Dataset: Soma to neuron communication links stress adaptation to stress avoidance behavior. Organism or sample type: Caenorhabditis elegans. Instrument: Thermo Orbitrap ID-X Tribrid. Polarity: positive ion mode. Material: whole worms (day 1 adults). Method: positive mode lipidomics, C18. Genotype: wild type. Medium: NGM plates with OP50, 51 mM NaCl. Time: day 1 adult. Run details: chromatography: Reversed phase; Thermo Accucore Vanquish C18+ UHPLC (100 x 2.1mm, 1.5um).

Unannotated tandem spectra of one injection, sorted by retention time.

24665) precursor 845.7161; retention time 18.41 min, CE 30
95.0781 7
109.1009 8
112.0005 6
168.1227 8
184.0732 100
250.2547 9
252.2593 9
432.4868 7
498.5947 6

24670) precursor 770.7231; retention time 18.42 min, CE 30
84.0758 53
85.0653 72
94.8659 66
113.0594 84
121.8790 61
156.1086 57
201.1644 100
306.3505 58
418.4473 64
451.3809 78

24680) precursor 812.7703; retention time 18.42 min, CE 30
88.1119 100
164.0263 12
184.0742 17
430.3977 11
659.8970 14

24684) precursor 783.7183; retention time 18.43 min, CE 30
85.0457 97
144.2937 100
329.1564 100
345.8506 99
498.6474 99

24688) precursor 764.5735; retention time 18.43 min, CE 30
88.1122 32
102.1276 100
585.9024 7

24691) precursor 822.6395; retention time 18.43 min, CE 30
162.0243 21
250.2526 30
263.0820 22
776.5956 41
822.6382 100

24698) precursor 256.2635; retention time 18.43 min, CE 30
77.3460 12
81.4674 12
88.5451 12
89.6985 13
194.0084 13
218.4536 12
256.2630 100

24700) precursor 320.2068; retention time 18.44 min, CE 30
80.3222 90
100.5762 100
219.0010 84

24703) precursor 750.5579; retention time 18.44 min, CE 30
88.1120 100
750.5641 14

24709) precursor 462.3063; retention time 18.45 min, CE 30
52.3770 16
74.6109 15
88.1118 100
102.1277 49
189.1012 15
225.4105 15
391.5566 19

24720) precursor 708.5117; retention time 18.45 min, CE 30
95.0857 24
198.1237 14
330.9987 16
351.4094 19
423.3473 17
449.3617 29
495.2676 89
548.3321 20
551.3310 100
607.3846 83
663.4498 29

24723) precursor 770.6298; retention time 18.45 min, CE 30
90.6947 54
99.5102 56
184.0745 100
417.9078 67
750.2118 72

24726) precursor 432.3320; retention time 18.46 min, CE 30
59.0604 12
88.1119 100
102.1273 19
308.2315 11

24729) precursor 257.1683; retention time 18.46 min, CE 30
68.9916 13
175.0909 18
257.1668 100

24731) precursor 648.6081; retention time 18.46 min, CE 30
72.0518 39
88.1118 31
121.9839 24
250.2516 31
292.1201 26
347.1756 38
441.2883 40
442.2935 100
508.9080 28

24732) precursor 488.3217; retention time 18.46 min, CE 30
56.8292 19
60.1358 17
65.3225 18
76.2508 18
85.4262 16
88.1117 100
88.7653 19
91.3393 20
102.1281 21
126.1707 18

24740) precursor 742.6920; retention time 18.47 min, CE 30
88.1124 45
113.0599 100
173.0805 39
580.2826 36
622.4807 33
717.1293 35

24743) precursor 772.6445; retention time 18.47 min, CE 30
92.4430 23
124.4439 23
184.0733 100
207.0767 26
241.7568 25

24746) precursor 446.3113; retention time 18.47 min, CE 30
80.0876 16
88.1120 100
102.1273 28
220.9902 18

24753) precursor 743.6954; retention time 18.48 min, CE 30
149.1665 44
201.1647 67
286.8956 43
425.3630 100

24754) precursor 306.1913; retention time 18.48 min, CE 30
133.9732 87
151.0872 90
222.9603 91
228.0356 100

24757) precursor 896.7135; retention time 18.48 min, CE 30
99.6355 6
184.0729 34
866.3698 3
896.7151 100

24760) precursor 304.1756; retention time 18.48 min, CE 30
59.0425 78
63.7537 77
72.5559 100
77.6000 91
80.4217 77
139.1133 82
141.1321 75

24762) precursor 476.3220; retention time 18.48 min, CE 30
59.0604 30
88.1120 100
93.0687 33
380.3702 33

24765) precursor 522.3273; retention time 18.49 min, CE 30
88.1118 100
96.0984 23
127.8361 23
368.8326 29

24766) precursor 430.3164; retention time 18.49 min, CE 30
88.1119 100
102.1288 30
118.1528 17
402.9901 17

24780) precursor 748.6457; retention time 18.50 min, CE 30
83.3215 97
88.1118 100
207.2823 81

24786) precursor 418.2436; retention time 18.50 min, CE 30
59.3705 25
79.4568 23
86.3771 23
88.1120 100
276.9789 23

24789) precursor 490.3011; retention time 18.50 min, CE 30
58.7668 15
69.3560 17
70.7237 15
88.1120 100
94.9862 17
97.0646 16
236.3606 16

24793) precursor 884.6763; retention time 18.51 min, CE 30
131.0851 32
145.1019 23
172.3331 20
184.0730 100
210.6936 24
296.6358 22

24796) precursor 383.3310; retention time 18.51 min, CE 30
88.1119 33
167.8828 18
201.2518 17
249.0176 15
376.4239 19
383.3308 100

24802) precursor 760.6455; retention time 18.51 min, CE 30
117.3253 75
174.7496 69
184.0734 100
226.0259 79
657.5593 70

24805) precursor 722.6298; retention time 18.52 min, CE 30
78.9445 78
88.1117 100
344.2049 92
365.9550 96
515.5982 92

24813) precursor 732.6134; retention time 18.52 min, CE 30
89.0596 100
133.0854 51
149.9208 38
184.0722 35
447.0754 32
510.8821 34
660.5195 38

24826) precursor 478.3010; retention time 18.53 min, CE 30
88.1119 100

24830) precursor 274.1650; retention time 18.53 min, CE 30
78.8866 90
256.8075 100
264.1754 86

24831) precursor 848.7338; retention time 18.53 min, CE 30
140.8611 55
159.8282 52
184.0740 100
389.9367 55

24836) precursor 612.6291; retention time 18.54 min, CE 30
84.9251 87
102.1273 100
210.8819 88
393.8023 91
489.1348 86

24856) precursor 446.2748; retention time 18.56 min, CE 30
88.1119 100
102.1276 23
278.7455 13
356.1688 13

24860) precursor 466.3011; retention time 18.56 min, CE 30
76.8774 62
88.1120 100
93.0182 50
101.0602 56
123.0798 52
332.6613 56

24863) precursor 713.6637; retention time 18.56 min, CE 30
193.8509 94
323.2590 93
448.7457 100
466.4473 94

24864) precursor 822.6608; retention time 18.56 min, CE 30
119.0855 95
127.4031 84
148.7817 80
187.2516 93
561.4905 100

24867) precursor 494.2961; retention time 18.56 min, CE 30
57.1376 31
66.0213 33
94.5468 38
102.1280 100
328.0676 34

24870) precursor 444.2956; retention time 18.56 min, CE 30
51.4037 20
88.1120 100
102.1276 33
161.8509 17

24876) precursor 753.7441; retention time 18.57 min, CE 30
88.1119 100
101.5301 5
118.1223 6
120.6467 4
160.5400 5
174.1070 5

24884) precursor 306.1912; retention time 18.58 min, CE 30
51.5855 45
54.5419 47
94.2200 44
106.8737 48
113.0597 100
262.4970 52

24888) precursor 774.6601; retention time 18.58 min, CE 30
138.9929 21
184.0737 100
398.5896 23

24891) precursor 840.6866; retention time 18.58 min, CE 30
102.1276 100
170.1032 30
197.0803 44
250.2547 48
251.2562 59
362.4383 30
561.4233 31

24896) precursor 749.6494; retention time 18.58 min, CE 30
88.1120 100
99.1042 8
195.8657 10
195.8876 9
413.2042 8
457.6524 9

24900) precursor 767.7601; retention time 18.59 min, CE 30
88.4243 9
102.1276 100
109.2806 9
231.8234 10

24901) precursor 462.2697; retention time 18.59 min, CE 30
59.0606 22
62.3006 14
73.2012 17
88.1120 100
102.1274 27
121.7482 14
148.5858 14

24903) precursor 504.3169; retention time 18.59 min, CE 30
82.5684 18
88.1117 100
95.7394 22
102.1274 53
142.5076 22
143.4624 19
404.8409 20

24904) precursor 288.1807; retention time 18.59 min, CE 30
88.0758 48
102.1336 10
106.0859 100
227.2013 23

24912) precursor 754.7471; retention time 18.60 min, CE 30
88.1120 100
164.9241 9
384.9089 9
430.2366 9

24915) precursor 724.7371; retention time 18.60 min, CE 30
78.9393 15
80.4996 15
88.1119 100
109.2823 18
133.1600 13

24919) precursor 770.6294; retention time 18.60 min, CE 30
81.0696 46
95.0857 57
139.9160 47
151.9897 45
184.0734 51
451.3786 71
505.4227 61
688.6240 100

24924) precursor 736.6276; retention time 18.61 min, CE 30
88.1121 100
102.1281 76
201.1368 68

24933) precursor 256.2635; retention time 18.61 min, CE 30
51.0451 13
80.9333 10
194.9203 10
214.0602 11
256.2632 100

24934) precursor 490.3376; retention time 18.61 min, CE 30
60.3828 17
68.6367 18
88.1119 100
103.5270 17
110.0096 16
260.0665 20

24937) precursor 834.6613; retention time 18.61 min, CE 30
93.0699 74
95.0853 100
117.0697 47
121.1018 64
159.1166 52
175.1491 53
184.0736 54
207.1369 43
333.2430 47
334.7384 42
